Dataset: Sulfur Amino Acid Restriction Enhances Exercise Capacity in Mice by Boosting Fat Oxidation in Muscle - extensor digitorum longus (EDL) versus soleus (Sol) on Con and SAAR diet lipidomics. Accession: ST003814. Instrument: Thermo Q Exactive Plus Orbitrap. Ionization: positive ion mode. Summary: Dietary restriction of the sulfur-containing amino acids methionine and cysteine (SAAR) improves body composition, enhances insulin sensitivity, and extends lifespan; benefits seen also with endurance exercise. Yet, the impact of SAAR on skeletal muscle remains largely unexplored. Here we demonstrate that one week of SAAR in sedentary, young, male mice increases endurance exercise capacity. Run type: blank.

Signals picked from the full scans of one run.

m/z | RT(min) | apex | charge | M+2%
664.389 | 7.08 | 1.6e5 | - | -
734.525 | 7.08 | 1.4e5 | - | -
630.478 | 7.08 | 1.2e5 | - | -
456.367 | 7.08 | 1.1e5 | - | -
441.154 | 7.08 | 1.1e5 | - | -
878.045 | 7.08 | 9.9e4 | - | -
442.352 | 7.08 | 9.8e4 | - | -
470.347 | 7.08 | 9.6e4 | - | -
859.577 | 7.08 | 8.6e4 | 2 | -
762.556 | 7.08 | 8.1e4 | - | -
778.550 | 7.08 | 7.4e4 | - | -
881.590 | 7.08 | 7.4e4 | - | -
674.447 | 7.08 | 7.2e4 | - | -
976.651 | 7.10 | 1.3e5 | 2 | -
794.448 | 7.10 | 1.3e5 | - | -
428.336 | 7.10 | 1.2e5 | - | -
307.247 | 7.10 | 1.1e5 | - | -
686.797 | 7.10 | 9.0e4 | - | -
463.135 | 7.10 | 8.7e4 | - | -
764.478 | 7.10 | 8.4e4 | - | -
737.501 | 7.10 | 7.4e4 | - | -
644.436 | 7.10 | 7.2e4 | - | -
793.538 | 7.10 | 7.1e4 | 2 | -
804.566 | 7.10 | 7.0e4 | - | -
285.094 | 7.10 | 5.8e4 | - | -
584.415 | 7.10 | 5.5e4 | - | -
616.442 | 7.10 | 5.2e4 | - | -
627.761 | 7.13 | 1.8e5 | 3 | -
345.274 | 7.13 | 1.7e5 | - | -
954.637 | 7.13 | 1.7e5 | 2 | -
440.278 | 7.13 | 1.2e5 | 1 | -
544.384 | 7.13 | 1.1e5 | - | -
630.421 | 7.13 | 1.0e5 | - | -
556.384 | 7.13 | 9.3e4 | - | -
837.564 | 7.13 | 8.9e4 | 2 | -
484.363 | 7.13 | 8.8e4 | - | -
456.352 | 7.13 | 7.3e4 | - | -
762.462 | 7.13 | 7.2e4 | - | -
379.130 | 7.13 | 7.0e4 | - | -
815.551 | 7.13 | 6.7e4 | 2 | -
746.468 | 7.13 | 6.0e4 | - | -
454.352 | 7.13 | 5.7e4 | - | -
540.389 | 7.13 | 5.4e4 | - | -
365.277 | 7.15 | 1.8e5 | - | -
642.437 | 7.15 | 1.6e5 | 3 | -
317.171 | 7.15 | 1.5e5 | - | -
657.112 | 7.15 | 1.5e5 | 3 | -
256.299 | 7.15 | 1.4e5 | - | -
360.327 | 7.15 | 1.4e5 | - | -
420.331 | 7.15 | 1.3e5 | - | -
482.368 | 7.15 | 1.2e5 | - | -
493.284 | 7.15 | 1.0e5 | - | -
671.787 | 7.15 | 9.3e4 | 3 | -
299.161 | 7.15 | 7.9e4 | - | -
570.399 | 7.15 | 7.9e4 | - | -
788.571 | 7.15 | 7.2e4 | - | -
575.362 | 7.15 | 6.2e4 | - | -
560.415 | 7.15 | 4.9e4 | - | -
932.625 | 7.18 | 2.0e5 | 2 | -
394.177 | 7.18 | 1.8e5 | - | -
613.085 | 7.18 | 1.6e5 | 3 | -
702.498 | 7.18 | 9.2e4 | - | -
370.331 | 7.18 | 6.6e4 | - | -
686.463 | 7.18 | 6.5e4 | - | -
396.174 | 7.18 | 5.5e4 | - | -
598.410 | 7.20 | 1.6e5 | 3 | -
279.192 | 7.20 | 1.2e5 | - | -
338.302 | 7.20 | 8.6e4 | - | -
572.415 | 7.20 | 7.3e4 | - | -
586.431 | 7.20 | 6.7e4 | - | -
267.156 | 7.20 | 6.4e4 | - | -
437.373 | 7.23 | 1.8e5 | 1 | -
286.273 | 7.23 | 1.6e5 | - | -
526.279 | 7.23 | 1.6e5 | 1 | -
569.060 | 7.23 | 1.5e5 | - | -
583.735 | 7.23 | 1.4e5 | 3 | -
632.436 | 7.23 | 7.5e4 | - | -
458.383 | 7.23 | 7.4e4 | - | -
569.729 | 7.23 | 7.4e4 | - | -
556.420 | 7.23 | 6.2e4 | - | -
364.232 | 7.23 | 5.2e4 | - | -
488.234 | 7.25 | 1.7e5 | - | -
554.384 | 7.25 | 1.0e5 | 3 | -
360.310 | 7.25 | 9.1e4 | - | -
486.378 | 7.25 | 8.9e4 | - | -
594.973 | 7.25 | 8.6e4 | - | -
498.378 | 7.25 | 8.6e4 | - | -
500.394 | 7.25 | 8.5e4 | - | -
343.131 | 7.25 | 7.0e4 | - | -
614.425 | 7.25 | 6.9e4 | - | -
530.405 | 7.25 | 6.7e4 | - | -
526.410 | 7.25 | 6.7e4 | - | -
512.394 | 7.25 | 6.7e4 | - | -
365.268 | 7.25 | 6.3e4 | - | -
325.200 | 7.27 | 1.9e5 | - | -
377.166 | 7.27 | 1.5e5 | - | -
354.284 | 7.27 | 1.1e5 | - | -
540.316 | 7.27 | 7.5e4 | - | -
512.285 | 7.27 | 7.5e4 | - | -
416.336 | 7.27 | 7.2e4 | - | -
